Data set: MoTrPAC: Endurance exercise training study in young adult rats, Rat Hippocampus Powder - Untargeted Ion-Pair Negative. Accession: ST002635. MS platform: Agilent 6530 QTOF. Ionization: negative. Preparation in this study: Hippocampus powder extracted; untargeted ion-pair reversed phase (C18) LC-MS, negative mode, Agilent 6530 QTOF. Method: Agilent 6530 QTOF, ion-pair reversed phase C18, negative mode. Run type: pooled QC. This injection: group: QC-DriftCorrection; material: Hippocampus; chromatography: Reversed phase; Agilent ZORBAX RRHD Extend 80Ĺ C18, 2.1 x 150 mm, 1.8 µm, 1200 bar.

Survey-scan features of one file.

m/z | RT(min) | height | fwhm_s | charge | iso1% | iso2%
733.227 | 15.40 | 2.3e3 | 11 | 1 | 36 | -
859.557 | 15.40 | 2.1e3 | 8 | - | - | -
552.334 | 15.40 | 1.7e3 | 9 | - | - | -
1071.682 | 15.40 | 1.1e3 | 7 | - | - | -
903.183 | 15.40 | 1.1e3 | 8 | - | - | -
767.477 | 15.40 | 1.0e3 | 6 | - | - | -
648.249 | 15.42 | 2.5e3 | 7 | 1 | 29 | -
815.538 | 15.42 | 2.1e3 | 4 | 1 | 53 | -
1101.707 | 15.42 | 1.9e3 | 4 | 1 | 62 | -
631.493 | 15.42 | 1.9e3 | 5 | - | - | -
1084.620 | 15.42 | 1.6e3 | 6 | 1 | 66 | -
750.318 | 15.42 | 1.6e3 | 11 | 1 | 47 | -
632.498 | 15.42 | 1.6e3 | 3 | - | - | -
771.511 | 15.42 | 1.5e3 | 4 | - | - | -
744.370 | 15.42 | 1.3e3 | 9 | - | - | -
833.522 | 15.42 | 1.1e3 | 6 | 1 | 83 | -
1169.597 | 15.42 | 1.0e3 | 5 | - | - | -
680.412 | 15.42 | 9.5e2 | 4 | - | - | -
1186.685 | 15.42 | 8.8e2 | 5 | - | - | -
338.195 | 15.43 | 3.0e3 | 8 | - | - | -
747.345 | 15.43 | 2.8e3 | 6 | 1 | 31 | -
633.353 | 15.43 | 2.7e3 | 8 | 1 | 45 | -
729.388 | 15.43 | 2.1e3 | 9 | 1 | 62 | -
630.377 | 15.43 | 2.1e3 | 8 | 1 | 52 | -
506.324 | 15.43 | 1.8e3 | 11 | 1 | 35 | -
529.426 | 15.43 | 1.6e3 | 7 | - | - | -
698.264 | 15.43 | 1.3e3 | 7 | - | - | -
435.251 | 15.43 | 1.2e3 | 11 | - | - | -
835.296 | 15.43 | 9.2e2 | 7 | - | - | -
1093.201 | 15.45 | 3.8e3 | 12 | 1 | 43 | -
1178.177 | 15.45 | 3.0e3 | 12 | 1 | 45 | -
420.198 | 15.45 | 2.0e3 | 6 | - | - | -
395.247 | 15.45 | 1.2e3 | 5 | - | - | -
494.327 | 15.45 | 1.2e3 | 10 | - | - | -
930.584 | 15.45 | 1.1e3 | 6 | - | - | -
507.441 | 15.45 | 1.0e3 | 5 | - | - | -
655.473 | 15.47 | 4.0e3 | 5 | 1 | 37 | -
603.439 | 15.47 | 3.9e3 | 6 | 1 | 41 | -
494.214 | 15.47 | 3.7e3 | 6 | - | - | -
491.240 | 15.47 | 2.7e3 | 6 | 1 | 23 | -
933.560 | 15.47 | 2.6e3 | 5 | 1 | 48 | -
417.224 | 15.47 | 1.8e3 | 8 | - | - | -
573.242 | 15.47 | 1.3e3 | 5 | - | - | -
678.397 | 15.47 | 1.3e3 | 18 | - | - | -
502.201 | 15.47 | 1.3e3 | 6 | - | - | -
576.216 | 15.47 | 1.2e3 | 4 | - | - | -
596.348 | 15.47 | 8.7e2 | 7 | - | - | -
681.325 | 15.48 | 2.6e3 | 5 | - | - | -
1009.228 | 15.48 | 2.2e3 | 8 | - | - | -
939.230 | 15.48 | 2.1e3 | 6 | 1 | 33 | -
821.434 | 15.48 | 2.0e3 | 6 | 1 | 67 | -
497.188 | 15.48 | 1.8e3 | 4 | - | - | -
579.192 | 15.48 | 1.4e3 | 4 | - | - | -
1120.667 | 15.48 | 1.3e3 | 5 | - | - | -
439.277 | 15.48 | 1.0e3 | 5 | - | - | -
509.146 | 15.48 | 8.7e2 | 4 | - | - | -
769.275 | 15.50 | 3.4e3 | 6 | 1 | 47 | -
854.253 | 15.50 | 2.7e3 | 6 | 1 | 38 | -
725.324 | 15.50 | 1.4e3 | 6 | - | - | -
483.300 | 15.50 | 1.3e3 | 5 | - | - | -
1194.166 | 15.50 | 9.8e2 | 4 | - | - | -
858.479 | 15.50 | 8.7e2 | 26 | - | - | -
1024.211 | 15.52 | 1.7e3 | 5 | - | - | -
1109.189 | 15.52 | 1.5e3 | 4 | - | - | -
681.371 | 15.52 | 1.3e3 | 13 | 1 | 55 | -
608.321 | 15.52 | 1.3e3 | 8 | - | - | -
654.361 | 15.52 | 8.8e2 | 8 | - | - | -
521.261 | 15.53 | 4.2e3 | 6 | 1 | 39 | -
606.238 | 15.53 | 2.8e3 | 6 | - | - | -
579.440 | 15.53 | 2.5e3 | 5 | - | - | -
691.217 | 15.53 | 2.4e3 | 6 | - | - | -
776.193 | 15.53 | 1.8e3 | 7 | - | - | -
738.431 | 15.53 | 1.7e3 | 4 | - | - | -
861.172 | 15.53 | 1.6e3 | 5 | - | - | -
925.543 | 15.53 | 1.6e3 | 4 | 1 | 79 | -
518.287 | 15.53 | 1.5e3 | 6 | - | - | -
743.449 | 15.53 | 1.4e3 | 14 | - | - | -
537.321 | 15.53 | 1.3e3 | 14 | - | - | -
1116.107 | 15.53 | 1.1e3 | 5 | - | - | -
630.303 | 15.53 | 9.6e2 | 9 | - | - | -
1031.123 | 15.53 | 8.9e2 | 6 | - | - | -
552.216 | 15.55 | 4.1e3 | 7 | - | - | -
555.191 | 15.55 | 3.8e3 | 7 | 1 | 26 | -
549.243 | 15.55 | 3.4e3 | 8 | 1 | 33 | -
447.308 | 15.55 | 2.2e3 | 6 | - | - | -
909.559 | 15.55 | 2.0e3 | 6 | 1 | 57 | -
544.283 | 15.55 | 2.0e3 | 14 | - | - | -
881.413 | 15.55 | 1.6e3 | 6 | - | - | -
725.145 | 15.55 | 1.6e3 | 5 | - | - | -
793.462 | 15.55 | 1.4e3 | 5 | - | - | -
994.535 | 15.55 | 1.2e3 | 9 | - | - | -
906.582 | 15.55 | 1.2e3 | 5 | 1 | 59 | -
438.289 | 15.55 | 9.1e2 | 6 | - | - | -
796.436 | 15.57 | 3.7e3 | 5 | 1 | 66 | -
799.412 | 15.57 | 3.4e3 | 6 | 1 | 45 | 21
485.144 | 15.57 | 3.2e3 | 7 | 1 | 27 | 66
1040.655 | 15.57 | 2.8e3 | 4 | 1 | 51 | -
558.261 | 15.57 | 2.8e3 | 4 | - | - | -
558.166 | 15.57 | 2.3e3 | 7 | - | - | -
1037.679 | 15.57 | 2.2e3 | 4 | 1 | 70 | -
762.506 | 15.57 | 1.8e3 | 6 | - | - | -
883.548 | 15.57 | 1.7e3 | 4 | 1 | 86 | -
726.388 | 15.57 | 1.7e3 | 5 | - | - | -
643.143 | 15.57 | 1.6e3 | 7 | - | - | -
640.170 | 15.57 | 1.6e3 | 7 | - | - | -
946.150 | 15.57 | 1.5e3 | 6 | - | - | -
637.194 | 15.57 | 1.4e3 | 5 | 1 | 38 | -
782.571 | 15.57 | 1.3e3 | 4 | - | - | -
884.388 | 15.57 | 1.1e3 | 5 | - | - | -
799.499 | 15.57 | 1.1e3 | 4 | - | - | -
626.334 | 15.57 | 8.8e2 | 7 | - | - | -
1122.660 | 15.57 | 8.8e2 | 7 | - | - | -
390.269 | 15.58 | 3.7e3 | 5 | - | - | -
631.256 | 15.58 | 3.2e3 | 8 | - | - | -
634.222 | 15.58 | 2.0e3 | 6 | - | - | -
801.217 | 15.58 | 1.8e3 | 6 | - | - | -
538.351 | 15.58 | 1.6e3 | 9 | - | - | -
886.195 | 15.58 | 1.4e3 | 9 | - | - | -
971.169 | 15.58 | 1.3e3 | 6 | - | - | -
602.516 | 15.58 | 1.3e3 | 4 | - | - | -
1049.841 | 15.58 | 1.2e3 | 7 | - | - | -
609.278 | 15.60 | 4.1e3 | 7 | - | - | -
511.304 | 15.60 | 3.5e3 | 6 | - | - | -
716.236 | 15.60 | 3.0e3 | 5 | - | - | -
541.327 | 15.60 | 2.1e3 | 7 | - | - | -
971.865 | 15.60 | 1.4e3 | 8 | 1 | 95 | -
520.312 | 15.60 | 1.4e3 | 9 | - | - | -
553.221 | 15.60 | 1.4e3 | 6 | - | - | -
132.924 | 15.60 | 9.7e2 | 18 | - | - | -
958.482 | 15.60 | 9.4e2 | 5 | - | - | -
595.322 | 15.62 | 2.1e3 | 7 | - | - | -
575.373 | 15.62 | 2.0e3 | 10 | - | - | -
609.351 | 15.62 | 1.5e3 | 5 | 1 | 41 | -
471.264 | 15.62 | 1.5e3 | 15 | - | - | -
570.331 | 15.62 | 1.3e3 | 11 | - | - | -
676.391 | 15.62 | 9.5e2 | 15 | - | - | -
457.317 | 15.62 | 9.3e2 | 5 | - | - | -
571.337 | 15.63 | 3.8e3 | 10 | - | - | -
1032.565 | 15.63 | 3.6e3 | 5 | 1 | 46 | 19
327.196 | 15.63 | 2.9e3 | 6 | - | - | -
931.678 | 15.63 | 1.9e3 | 5 | - | - | -
812.584 | 15.63 | 1.8e3 | 8 | 1 | 43 | -
873.503 | 15.63 | 1.8e3 | 8 | 1 | 74 | -
130.945 | 15.63 | 1.7e3 | 11 | - | - | -
957.632 | 15.63 | 1.4e3 | 9 | 1 | 81 | -
1042.609 | 15.63 | 1.3e3 | 6 | - | - | -
714.257 | 15.63 | 1.1e3 | 8 | - | - | -
708.309 | 15.63 | 1.0e3 | 6 | - | - | -
883.616 | 15.63 | 9.4e2 | 12 | - | - | -
925.606 | 15.65 | 3.1e3 | 6 | 1 | 68 | 26
690.433 | 15.65 | 3.1e3 | 6 | 1 | 50 | -
687.460 | 15.65 | 2.8e3 | 6 | 1 | 55 | -
629.280 | 15.65 | 2.8e3 | 5 | 1 | 40 | -
568.359 | 15.65 | 2.8e3 | 12 | - | - | -
1117.542 | 15.65 | 2.8e3 | 5 | 1 | 49 | -
572.337 | 15.65 | 2.5e3 | 7 | - | - | -
947.588 | 15.65 | 2.5e3 | 6 | 1 | 59 | -
583.470 | 15.65 | 2.5e3 | 6 | - | - | -
800.582 | 15.65 | 2.2e3 | 7 | 1 | 43 | -
545.305 | 15.65 | 2.2e3 | 8 | - | - | -
774.566 | 15.65 | 2.0e3 | 5 | - | - | -
609.525 | 15.65 | 1.7e3 | 7 | - | - | -
772.437 | 15.65 | 1.2e3 | 5 | - | - | -
846.516 | 15.65 | 1.1e3 | 10 | - | - | -
764.523 | 15.67 | 3.1e3 | 6 | - | - | -
663.458 | 15.67 | 2.7e3 | 6 | 1 | 45 | -
449.189 | 15.67 | 2.6e3 | 7 | - | - | -
666.432 | 15.67 | 2.6e3 | 5 | 1 | 41 | -
525.243 | 15.67 | 1.9e3 | 9 | - | - | -
610.524 | 15.67 | 1.5e3 | 5 | - | - | -
849.500 | 15.67 | 1.4e3 | 4 | - | - | -
883.676 | 15.67 | 1.4e3 | 4 | - | - | -
656.319 | 15.67 | 1.3e3 | 12 | - | - | -
650.367 | 15.67 | 1.2e3 | 14 | - | - | -
618.306 | 15.67 | 1.0e3 | 20 | - | - | -
613.196 | 15.67 | 1.0e3 | 4 | - | - | -
939.521 | 15.67 | 1.0e3 | 35 | - | - | -
543.438 | 15.67 | 9.9e2 | 5 | - | - | -
610.219 | 15.67 | 9.7e2 | 6 | - | - | -
983.648 | 15.67 | 9.3e2 | 8 | 1 | 82 | -
534.167 | 15.67 | 8.9e2 | 8 | - | - | -
634.341 | 15.68 | 2.4e3 | 5 | 1 | 39 | -
528.217 | 15.68 | 2.0e3 | 8 | - | - | -
531.191 | 15.68 | 1.6e3 | 7 | - | - | -
824.600 | 15.68 | 1.3e3 | 9 | - | - | -
748.435 | 15.68 | 1.2e3 | 12 | - | - | -
826.272 | 15.68 | 9.6e2 | 10 | - | - | -
914.501 | 15.68 | 9.1e2 | 22 | - | - | -
567.342 | 15.70 | 3.7e3 | 9 | - | - | -
998.168 | 15.70 | 3.1e3 | 6 | 1 | 47 | -
626.304 | 15.70 | 1.5e3 | 5 | - | - | -
461.144 | 15.70 | 1.1e3 | 7 | - | - | -
495.302 | 15.70 | 1.1e3 | 20 | - | - | -
882.615 | 15.70 | 1.0e3 | 39 | - | - | -
911.249 | 15.70 | 9.7e2 | 9 | - | - | -
775.570 | 15.70 | 9.4e2 | 6 | - | - | -
869.563 | 15.70 | 8.8e2 | 25 | - | - | -
626.347 | 15.72 | 3.0e3 | 6 | 1 | 37 | -
438.299 | 15.72 | 1.3e3 | 7 | - | - | -
390.305 | 15.72 | 1.2e3 | 7 | - | - | -
